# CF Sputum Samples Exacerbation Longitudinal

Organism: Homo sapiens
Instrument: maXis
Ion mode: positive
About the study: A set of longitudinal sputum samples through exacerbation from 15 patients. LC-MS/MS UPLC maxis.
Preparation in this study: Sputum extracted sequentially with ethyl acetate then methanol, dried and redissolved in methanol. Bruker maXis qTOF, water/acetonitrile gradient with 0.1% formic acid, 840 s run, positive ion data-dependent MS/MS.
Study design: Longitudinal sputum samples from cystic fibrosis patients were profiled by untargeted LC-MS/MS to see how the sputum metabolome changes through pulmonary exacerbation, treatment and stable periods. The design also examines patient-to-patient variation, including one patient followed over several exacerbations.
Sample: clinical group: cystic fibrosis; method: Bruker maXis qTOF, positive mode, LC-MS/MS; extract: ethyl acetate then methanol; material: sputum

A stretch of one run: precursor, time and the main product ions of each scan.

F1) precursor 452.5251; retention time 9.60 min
{"mz": [187.2203, 219.0175, 242.2929, 243.2914, 269.1475, 293.1418, 321.1780, 421.2427, 450.2278, 452.5251], "intensity": [13, 13, 14, 11, 12, 13, 14, 15, 15, 100]}

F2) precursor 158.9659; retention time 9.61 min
{"mz": [116.0594, 129.0473, 145.8218, 146.0832], "intensity": [40, 49, 46, 100]}

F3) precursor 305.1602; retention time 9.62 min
{"mz": [91.0535, 133.0272, 134.0944, 136.1069, 158.1058, 173.0893, 212.2430, 213.2391, 303.1934, 305.1645], "intensity": [42, 34, 44, 34, 40, 25, 68, 15, 59, 100]}

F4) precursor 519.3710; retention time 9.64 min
{"mz": [226.9491, 244.9768, 270.1378, 295.1253, 301.0728, 311.1425, 407.2430, 408.2498, 459.2589, 519.3693], "intensity": [17, 15, 16, 18, 16, 17, 39, 28, 16, 100]}

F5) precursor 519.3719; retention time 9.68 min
{"mz": [121.0672, 153.0518, 207.0995, 329.1593, 333.1685, 407.2434, 408.8886, 417.3346, 459.2759, 519.3691], "intensity": [31, 26, 30, 23, 26, 51, 23, 32, 27, 100]}

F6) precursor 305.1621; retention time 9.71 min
{"mz": [91.0527, 91.9646, 212.2377, 247.0996, 290.1747, 303.1519, 305.1603], "intensity": [36, 4, 100, 22, 34, 34, 70]}

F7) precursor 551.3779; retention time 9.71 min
{"mz": [140.9626, 197.9799, 277.1135, 286.0534, 334.2119, 415.3042, 420.8629, 516.3007, 549.3500, 551.3784], "intensity": [18, 20, 25, 20, 21, 24, 25, 21, 23, 100]}

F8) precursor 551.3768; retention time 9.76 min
{"mz": [158.9728, 174.1409, 174.9612, 311.2955, 313.1890, 413.1291, 441.2152, 497.2821, 514.2993, 551.3826], "intensity": [31, 31, 38, 36, 33, 40, 36, 67, 38, 100]}

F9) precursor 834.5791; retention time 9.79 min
{"mz": [184.0757, 207.9995, 362.9355, 430.9275, 430.9432, 707.5226, 766.5844, 767.5782, 768.5903, 832.5911], "intensity": [42, 61, 46, 32, 50, 50, 100, 95, 37, 43]}

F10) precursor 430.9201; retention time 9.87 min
{"mz": [123.0417, 158.0157, 158.9656, 165.1059, 226.9573, 300.8830, 311.2864, 312.3020, 322.8672, 429.3348], "intensity": [14, 20, 100, 22, 13, 12, 13, 12, 14, 18]}

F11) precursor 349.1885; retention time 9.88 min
{"mz": [233.0671, 305.1650, 349.1842], "intensity": [23, 46, 100]}

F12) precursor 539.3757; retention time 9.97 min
{"mz": [136.1162, 158.9632, 181.0817, 197.9687, 200.9525, 536.5142, 536.5785, 537.2889, 537.5828, 539.3773], "intensity": [19, 84, 19, 18, 78, 21, 72, 18, 46, 100]}

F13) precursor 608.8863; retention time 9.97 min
{"mz": [198.1536, 200.9540, 226.9542, 265.9735, 270.9911, 272.1269, 294.8754, 466.8562, 606.9033, 607.3495], "intensity": [15, 100, 24, 17, 27, 17, 15, 19, 19, 16]}

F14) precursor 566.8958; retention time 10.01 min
{"mz": [109.1044, 158.9662, 226.9532, 227.9553, 282.2839, 357.1615, 362.9393, 429.9096, 502.8011, 564.3936], "intensity": [10, 71, 100, 19, 15, 9, 17, 10, 9, 10]}

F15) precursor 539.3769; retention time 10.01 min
{"mz": [135.0014, 197.9743, 198.9612, 200.9537, 264.2770, 268.9451, 282.2876, 336.9426, 536.5785, 537.5850], "intensity": [34, 46, 24, 100, 25, 27, 25, 30, 77, 82]}

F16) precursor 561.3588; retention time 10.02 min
{"mz": [218.9262, 227.0780, 240.9202, 278.1050, 308.9079, 330.8887, 461.3406, 462.3533, 559.3541, 559.3900], "intensity": [18, 22, 31, 21, 18, 21, 100, 27, 20, 26]}

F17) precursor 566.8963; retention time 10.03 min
{"mz": [158.9647, 226.9546, 243.0742, 294.9506, 306.3551, 310.3146, 354.1402, 391.2551, 565.3084, 565.3248], "intensity": [41, 100, 8, 7, 8, 12, 8, 9, 12, 8]}

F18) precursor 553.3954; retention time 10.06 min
{"mz": [129.9918, 130.9739, 216.9224, 226.9551, 313.1818, 314.1885, 322.9459, 496.5373, 551.6345, 553.3911], "intensity": [27, 31, 37, 41, 100, 38, 24, 24, 59, 50]}

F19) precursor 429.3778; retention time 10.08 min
{"mz": [149.0990, 158.9673, 163.1125, 165.0931, 166.0960, 175.1106, 177.0941, 191.1090, 205.1256, 234.1622], "intensity": [14, 24, 19, 100, 22, 18, 15, 32, 19, 14]}

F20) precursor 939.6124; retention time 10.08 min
{"mz": [129.9918, 226.9558, 656.3155, 660.3700, 792.5677, 802.5196, 807.5565, 808.5975, 817.0062, 939.6111], "intensity": [37, 70, 35, 37, 51, 37, 47, 35, 34, 100]}

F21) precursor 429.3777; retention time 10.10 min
{"mz": [149.0948, 158.9651, 163.1160, 165.0925, 166.0999, 167.0757, 177.0925, 191.1087, 205.1249, 219.1392], "intensity": [20, 38, 20, 100, 18, 19, 29, 31, 22, 38]}

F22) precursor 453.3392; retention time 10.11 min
{"mz": [187.0390, 188.0412, 193.1319, 206.9249, 251.1707, 252.0925, 361.1822, 385.1927, 405.1705, 451.3729], "intensity": [100, 9, 7, 10, 11, 8, 10, 8, 7, 8]}

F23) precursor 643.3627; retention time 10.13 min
{"mz": [251.1329, 438.7939, 473.3936, 475.3580, 476.3597, 493.3723, 511.1763, 575.3737, 576.3774, 577.3789], "intensity": [5, 5, 6, 100, 34, 6, 5, 61, 16, 9]}

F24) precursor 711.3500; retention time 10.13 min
{"mz": [181.1621, 475.3596, 476.3515, 553.3829, 575.3736, 576.3819, 577.3690, 643.3491, 653.4532, 667.2482], "intensity": [22, 67, 36, 24, 100, 75, 36, 54, 23, 42]}

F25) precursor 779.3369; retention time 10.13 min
{"mz": [309.9886, 337.2787, 476.3464, 476.4470, 575.3737, 576.3831, 577.3771, 643.3746, 644.3557, 711.3510], "intensity": [25, 30, 25, 24, 100, 46, 29, 78, 51, 27]}

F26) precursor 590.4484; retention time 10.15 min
{"mz": [111.1170, 149.0973, 165.0917, 166.0956, 265.1084, 266.1101, 267.1140, 431.3956, 491.3299, 553.3906], "intensity": [36, 18, 71, 24, 100, 45, 19, 29, 17, 70]}

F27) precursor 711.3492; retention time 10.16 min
{"mz": [181.0844, 475.3571, 476.3584, 493.3734, 574.0502, 575.2238, 575.3754, 576.3776, 577.3754, 643.3610], "intensity": [14, 60, 32, 12, 11, 16, 100, 71, 21, 39]}

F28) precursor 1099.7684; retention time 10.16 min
{"mz": [226.9521, 296.1550, 567.4698, 569.1852, 569.3665, 569.8380, 570.3704, 571.3697, 572.3726, 575.3735], "intensity": [3, 4, 4, 4, 100, 4, 47, 13, 4, 9]}

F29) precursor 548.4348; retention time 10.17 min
{"mz": [135.0941, 147.0862, 153.0946, 165.0925, 166.0976, 208.1032, 265.1083, 266.1179, 419.1906, 432.4002], "intensity": [15, 21, 18, 40, 16, 16, 100, 17, 18, 16]}

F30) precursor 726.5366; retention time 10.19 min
{"mz": [119.0862, 120.0904, 129.0565, 135.0768, 267.2697, 339.2975, 413.3311, 414.3330, 575.3714, 681.4911], "intensity": [100, 19, 14, 17, 70, 17, 42, 24, 15, 30]}
